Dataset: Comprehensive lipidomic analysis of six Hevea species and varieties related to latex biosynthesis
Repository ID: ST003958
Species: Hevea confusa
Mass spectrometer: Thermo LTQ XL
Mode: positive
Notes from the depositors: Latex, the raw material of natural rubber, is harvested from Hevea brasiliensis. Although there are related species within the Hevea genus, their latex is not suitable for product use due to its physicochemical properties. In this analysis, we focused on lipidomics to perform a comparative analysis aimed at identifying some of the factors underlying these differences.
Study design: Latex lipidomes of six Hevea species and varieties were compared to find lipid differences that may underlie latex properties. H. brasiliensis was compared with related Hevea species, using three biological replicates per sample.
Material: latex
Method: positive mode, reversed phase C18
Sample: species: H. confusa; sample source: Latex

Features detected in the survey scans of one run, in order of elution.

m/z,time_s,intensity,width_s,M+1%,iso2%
263.1,171,6.7e3,12,-,-
295.1,171,3.5e3,15,-,-
453.2,171,3.1e3,14,-,-
207.1,173,5.4e3,12,-,-
1181.1,173,2.0e3,11,-,-
221.1,175,4.0e3,24,-,-
438.2,175,2.5e3,5,-,-
1303.2,175,2.1e3,17,-,-
299.1,176,5.6e3,61,-,-
341.1,179,4.1e3,9,-,-
341.1,184,3.9e3,12,-,-
341.1,194,2.9e3,5,-,-
1303.3,197,2.1e3,7,-,-
203.2,197,2.1e3,10,-,-
299.0,200,6.2e3,5,-,-
341.1,201,2.4e3,6,-,-
251.0,201,1.3e3,8,-,-
281.1,206,6.5e3,14,-,-
299.1,208,6.1e3,37,-,-
429.1,208,4.6e3,58,-,-
341.1,208,3.1e3,7,-,-
223.0,212,2.5e3,12,-,-
203.1,212,1.7e3,6,-,-
1146.6,216,3.0e3,73,-,-
415.2,223,7.5e3,8,-,-
223.1,223,2.3e3,12,-,-
341.1,224,4.4e3,7,-,-
415.2,226,6.5e3,11,-,-
415.0,228,6.6e3,20,-,-
341.1,228,4.2e3,27,-,-
221.1,230,4.5e3,59,-,-
1181.1,230,2.1e3,9,-,-
438.2,233,4.0e3,47,-,-
416.2,233,2.6e3,17,-,-
415.2,237,5.3e3,5,-,-
223.1,237,2.0e3,13,-,-
219.2,238,2.4e3,10,-,-
221.1,242,4.3e3,16,-,-
1181.1,247,1.9e3,6,-,-
219.1,249,1.7e3,5,-,-
503.1,249,2.9e3,28,-,-
429.1,253,6.8e3,21,-,-
281.1,253,5.0e3,45,-,-
341.1,256,4.0e3,10,-,-
299.0,258,3.2e3,3,-,-
223.1,258,2.9e3,28,-,-
225.0,260,2.4e3,3,-,-
239.2,260,1.8e3,3,-,-
416.0,261,2.9e3,8,-,-
503.1,262,2.9e3,3,-,-
341.1,264,3.1e3,6,-,-
299.1,267,5.5e3,8,-,-
359.0,270,4.7e3,55,-,-
1146.6,272,2.5e3,8,-,-
1106.7,275,3.9e3,160,-,-
341.1,278,3.6e3,8,-,-
221.1,279,5.3e3,22,-,-
341.1,281,4.2e3,7,-,-
503.1,281,3.7e3,16,-,-
503.1,284,3.6e3,74,-,-
341.1,288,3.2e3,4,-,-
503.1,289,3.7e3,81,-,-
359.0,294,4.0e3,4,-,-
223.1,295,2.5e3,8,-,-
299.1,296,5.9e3,41,-,-
341.1,296,3.9e3,10,-,-
359.0,298,4.5e3,6,-,-
223.1,301,2.5e3,25,-,-
221.1,302,4.0e3,16,-,-
209.1,302,2.2e3,6,-,-
359.0,304,3.8e3,6,-,-
341.1,304,3.2e3,5,-,-
221.1,309,5.2e3,6,-,-
355.1,310,8.0e3,13,-,-
1129.9,311,5.9e3,143,-,-
221.1,311,4.5e3,26,-,-
341.1,313,4.8e3,3,-,-
415.1,314,1.8e3,6,-,-
281.1,320,5.0e3,22,-,-
341.1,320,4.6e3,8,-,-
1303.2,320,2.1e3,4,-,-
295.1,320,1.7e3,7,-,-
299.1,321,6.2e3,15,-,-
223.1,327,2.2e3,14,-,-
219.2,330,2.2e3,6,-,-
299.1,332,4.9e3,9,-,-
322.0,333,2.4e3,5,-,-
299.0,336,5.3e3,3,-,-
341.1,336,3.9e3,5,-,-
225.1,337,2.2e3,10,-,-
341.1,338,2.9e3,3,-,-
1106.6,339,3.8e3,80,-,-
299.1,340,3.7e3,3,-,-
299.1,342,3.9e3,3,-,-
281.1,342,2.1e3,4,-,-
341.1,343,4.2e3,4,-,-
357.1,344,2.2e3,4,-,-
503.1,346,4.8e3,31,-,-
223.1,351,2.4e3,14,-,-
341.1,354,4.1e3,6,-,-
429.1,355,5.7e3,6,-,-
281.1,357,5.1e3,8,-,-
341.1,357,4.6e3,8,-,-
225.0,357,2.5e3,14,-,-
209.0,360,1.8e3,3,-,-
341.1,362,3.6e3,9,-,-
221.1,367,4.3e3,30,-,-
223.0,368,2.3e3,8,-,-
225.1,368,2.0e3,3,-,-
1163.6,369,2.0e3,10,-,-
503.1,371,4.9e3,8,-,-
341.1,372,3.7e3,12,-,-
221.1,373,4.2e3,6,-,-
503.1,376,3.6e3,55,-,-
1146.6,376,2.9e3,41,-,-
223.0,378,2.6e3,6,-,-
341.1,378,4.6e3,13,-,-
219.2,380,2.1e3,9,-,-
356.1,387,2.3e3,7,-,-
1106.6,388,3.6e3,33,-,-
1181.1,389,1.7e3,6,-,-
225.0,390,2.2e3,6,-,-
1305.8,390,1.8e3,11,-,-
341.1,391,3.3e3,7,-,-
219.2,392,1.9e3,5,-,-
299.1,393,5.9e3,55,-,-
504.1,393,2.9e3,9,-,-
1129.9,395,5.8e3,84,-,-
221.1,395,5.4e3,20,-,-
382.1,397,1.8e3,7,-,-
341.1,399,4.7e3,6,-,-
205.3,401,1.4e3,6,-,-
221.1,404,4.1e3,17,-,-
341.1,405,3.6e3,5,-,-
359.0,407,4.8e3,58,-,-
281.1,407,4.2e3,18,-,-
1146.6,408,2.3e3,6,-,-
299.1,411,5.5e3,13,-,-
341.1,415,3.1e3,7,-,-
223.1,422,3.0e3,36,-,-
504.1,422,2.3e3,3,-,-
1146.6,424,2.5e3,17,-,-
209.1,425,2.0e3,6,-,-
503.1,426,6.4e3,40,-,-
219.1,427,1.7e3,4,-,-
341.1,431,3.9e3,10,-,-
299.1,432,5.7e3,47,-,-
429.1,432,4.7e3,13,-,-
221.1,434,4.2e3,24,-,-
1146.6,434,2.6e3,15,-,-
225.0,438,2.7e3,16,-,-
281.0,440,5.2e3,6,-,-
504.1,443,2.4e3,4,-,-
209.1,445,1.9e3,6,-,-
382.0,445,1.8e3,3,-,-
341.1,446,4.7e3,16,-,-
429.1,447,4.8e3,10,-,-
1106.7,448,3.3e3,41,-,-
341.1,449,3.7e3,3,-,-
1181.1,449,2.1e3,6,-,-
503.1,450,6.5e3,24,-,-
359.0,452,4.4e3,22,-,-
281.1,452,2.9e3,23,-,-
221.1,453,4.7e3,23,-,-
341.1,455,3.4e3,4,-,-
1163.6,455,1.7e3,6,-,-
583.2,456,3.8e3,48,-,-
790.4,456,2.9e3,18,-,-
341.1,458,3.8e3,6,-,-
504.1,458,2.9e3,9,-,-
1303.2,458,2.2e3,10,-,-
211.6,459,1.5e3,8,-,-
219.2,460,2.5e3,11,-,-
519.1,462,3.0e3,56,-,-
1146.6,463,2.6e3,16,-,-
341.1,464,4.5e3,5,-,-
359.0,464,4.1e3,7,-,-
1106.6,468,3.2e3,22,-,-
790.4,473,3.9e3,29,-,-
504.1,473,1.8e3,9,-,-
1181.1,475,2.4e3,6,-,-
209.1,475,2.0e3,3,-,-
221.1,478,4.3e3,17,-,-
504.1,478,3.1e3,4,-,-
1146.6,478,3.3e3,27,-,-
341.1,480,4.5e3,9,-,-
1106.7,482,3.2e3,11,-,-
415.0,483,7.2e3,15,-,-
341.1,483,4.8e3,7,-,-
281.0,484,4.5e3,42,-,-
745.3,484,2.3e3,7,-,-
791.4,485,2.9e3,6,-,-
596.2,487,2.1e3,6,-,-
299.1,487,5.7e3,11,-,-
429.1,487,5.6e3,26,-,-
225.1,487,2.5e3,34,-,-
583.2,490,3.7e3,34,-,-
223.1,490,3.7e3,54,-,-
281.1,492,2.8e3,11,-,-
341.1,494,4.9e3,8,-,-
